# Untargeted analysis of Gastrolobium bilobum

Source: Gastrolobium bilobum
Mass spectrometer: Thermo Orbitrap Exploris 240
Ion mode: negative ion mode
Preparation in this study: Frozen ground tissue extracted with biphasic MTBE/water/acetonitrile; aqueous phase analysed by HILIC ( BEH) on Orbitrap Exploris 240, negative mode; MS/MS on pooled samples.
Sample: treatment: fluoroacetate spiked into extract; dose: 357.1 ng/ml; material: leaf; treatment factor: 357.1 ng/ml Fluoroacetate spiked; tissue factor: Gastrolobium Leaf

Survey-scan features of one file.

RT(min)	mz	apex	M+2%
2.49	172.868	2.2e5	-
2.49	302.914	1.1e5	-
2.49	190.888	9.9e4	-
2.49	163.929	8.3e4	-
2.49	450.839	8.0e4	-
2.49	138.907	7.9e4	-
2.49	128.878	5.5e4	-
2.49	160.893	5.3e4	-
2.49	184.890	5.0e4	-
2.49	187.861	1.2e5	-
2.49	189.858	1.1e5	-
2.49	188.888	7.4e4	-
2.49	162.839	7.4e4	-
2.49	229.009	6.0e4	-
2.49	160.842	1.0e5	-
2.50	210.940	8.2e4	-
2.50	164.935	6.3e4	-
2.50	112.937	5.5e4	-
2.50	230.982	4.0e5	-
2.50	187.942	3.6e5	-
2.50	232.932	3.2e5	-
2.50	346.814	3.2e5	-
2.50	289.024	2.5e5	-
2.50	176.917	2.3e5	-
2.50	314.864	2.2e5	-
2.50	237.888	2.1e5	-
2.50	346.978	1.6e5	-
2.50	98.964	1.6e5	-
2.50	254.894	1.4e5	-
2.50	229.937	1.4e5	-
2.50	97.959	1.4e5	-
2.50	262.902	1.3e5	-
2.50	314.876	1.1e5	-
2.50	191.020	4.8e5	-
2.50	138.860	8.6e4	-
2.50	288.987	6.5e4	-
2.50	390.871	5.3e4	-
2.50	203.074	4.6e4	-
2.51	317.828	3.3e5	-
2.51	314.829	2.7e5	-
2.51	216.909	2.1e5	-
2.51	294.852	8.4e4	-
2.51	239.851	7.6e4	-
2.51	220.962	7.5e4	-
2.51	200.987	5.8e4	-
2.51	168.989	5.6e4	-
2.51	218.965	1.7e5	-
2.51	310.865	9.0e4	-
2.51	227.054	8.2e4	-
2.51	264.872	7.8e4	-
2.51	89.024	5.5e5	-
2.51	270.829	7.2e4	-
2.51	344.979	6.4e4	-
2.51	82.972	5.4e4	-
2.51	100.905	1.1e5	-
2.51	342.815	5.9e4	-
2.51	164.836	5.9e4	-
2.52	187.861	1.9e5	-
2.52	160.842	1.2e5	-
2.52	214.880	9.4e4	-
2.52	226.918	4.5e4	-
2.52	378.852	4.5e4	-
2.52	102.949	1.6e5	-
2.52	304.909	3.2e5	27
2.52	189.858	1.2e5	-
2.52	190.888	7.9e4	-
2.52	229.009	6.5e4	-
2.52	226.801	4.5e4	-
2.53	232.764	8.5e4	-
2.53	272.959	7.3e4	-
2.53	100.905	9.8e4	-
2.53	354.891	5.4e4	-
2.53	96.020	4.7e4	-
2.54	199.887	1.6e5	-
2.54	349.867	5.4e4	-
2.54	118.993	1.5e5	-
2.54	226.966	8.9e4	-
2.55	334.864	8.7e4	-
2.55	68.996	1.2e5	-
2.55	146.966	2.4e5	-
2.55	224.909	1.2e5	-
2.55	338.859	6.5e4	-
2.55	472.833	5.8e4	-
2.55	326.903	1.0e5	-
2.55	191.932	7.4e4	-
2.55	340.836	7.0e4	-
2.55	294.880	6.8e4	-
2.55	184.890	5.6e4	-
2.55	376.812	4.4e4	-
2.56	224.803	6.4e4	-
2.56	93.008	4.9e5	-
2.56	230.766	6.4e4	-
2.56	157.872	5.1e4	-
2.56	482.789	4.9e4	-
2.56	280.887	4.6e4	-
2.57	100.905	8.3e4	-
2.57	182.978	1.6e5	-
2.57	326.830	2.2e5	-
2.57	163.929	1.1e5	-
2.57	328.827	9.4e4	-
2.57	207.919	4.0e5	-
2.57	98.907	2.6e5	-
2.57	187.889	6.9e4	-
2.58	182.897	2.7e5	-
2.58	234.761	7.1e4	-
2.59	227.061	5.6e4	-
2.59	318.891	5.1e4	-
2.59	220.962	5.1e4	-
2.59	192.890	4.9e4	-
2.59	178.904	7.0e4	-
2.59	308.864	6.1e4	-
2.59	248.887	5.1e4	-
2.59	100.905	1.0e5	-
2.60	190.842	4.5e4	-
2.60	128.878	9.8e4	-
2.60	534.805	8.1e4	-
2.60	102.902	4.9e4	-
2.60	162.893	7.3e4	-
2.60	310.858	5.5e4	-
2.61	174.952	6.2e4	-
2.61	186.888	4.9e4	-
2.61	146.035	5.8e4	-
2.61	100.905	8.5e4	-
2.62	288.936	1.2e5	-
2.62	502.859	7.1e4	-
2.62	176.960	6.8e4	-
2.62	227.060	6.5e4	-
2.62	242.944	2.4e5	-
2.62	168.875	5.0e4	-
2.62	335.891	4.8e4	-
2.63	172.868	3.3e5	-
2.63	188.888	6.4e4	-
2.63	275.880	6.0e4	-
2.63	121.039	4.5e4	-
2.63	450.844	1.8e5	-
2.63	159.894	5.3e4	-
2.63	175.960	1.6e5	-
2.63	434.871	1.2e5	-
2.63	138.907	1.0e5	-
2.63	190.923	4.6e4	-
2.64	170.871	5.1e5	-
2.64	136.910	2.8e5	-
2.64	285.909	9.5e4	-
2.64	320.886	5.5e5	-
2.64	144.894	6.9e4	-
2.64	108.936	7.1e4	-
2.65	126.881	1.4e5	-
2.65	226.801	4.7e4	-
2.65	304.915	4.2e5	-
2.65	142.897	1.0e5	-
2.65	225.897	9.4e4	-
2.65	80.002	4.9e4	-
2.65	310.931	6.9e4	-
2.65	316.801	5.8e4	-
2.66	229.874	4.5e4	-
2.66	146.961	1.4e5	-
2.66	202.085	6.5e4	-
2.66	580.802	4.7e4	-
2.66	372.902	1.5e5	-
2.66	226.927	7.4e4	-
2.67	178.949	1.1e5	-
2.67	321.889	4.6e4	-
2.67	68.002	1.1e5	-
2.67	227.057	7.8e4	-
2.68	440.889	6.9e4	-
2.68	102.902	4.4e4	-
2.68	227.061	5.7e4	-
2.68	178.865	5.3e4	-
2.69	129.976	6.7e4	-
2.69	248.887	6.4e4	-
2.69	182.974	5.6e4	-
2.69	518.832	1.0e5	-
2.70	93.021	1.6e5	-
2.70	100.905	8.1e4	-
2.70	160.893	4.6e4	-
2.70	192.890	5.4e4	-
2.70	183.003	6.6e4	-
2.71	173.926	4.8e4	-
2.71	227.059	6.9e4	-
2.71	91.000	3.7e5	-
2.72	91.000	3.8e5	-
2.72	182.975	5.5e4	-
2.72	174.952	5.6e4	-
2.72	100.905	9.8e4	-
2.72	227.055	6.5e4	-
2.73	230.766	4.4e4	-
2.73	82.972	4.4e4	-
2.73	66.010	9.7e4	-
2.74	466.817	1.2e5	-
2.74	168.989	4.6e4	-
2.74	118.993	1.4e5	-
2.74	456.861	8.2e4	-
2.75	164.836	4.6e4	-
2.76	227.058	6.6e4	-
2.76	229.006	8.0e4	-
2.76	79.018	5.5e4	-
2.77	100.905	8.4e4	-
2.77	102.902	4.4e4	-
2.77	388.874	1.8e5	-
2.78	207.931	5.3e4	-
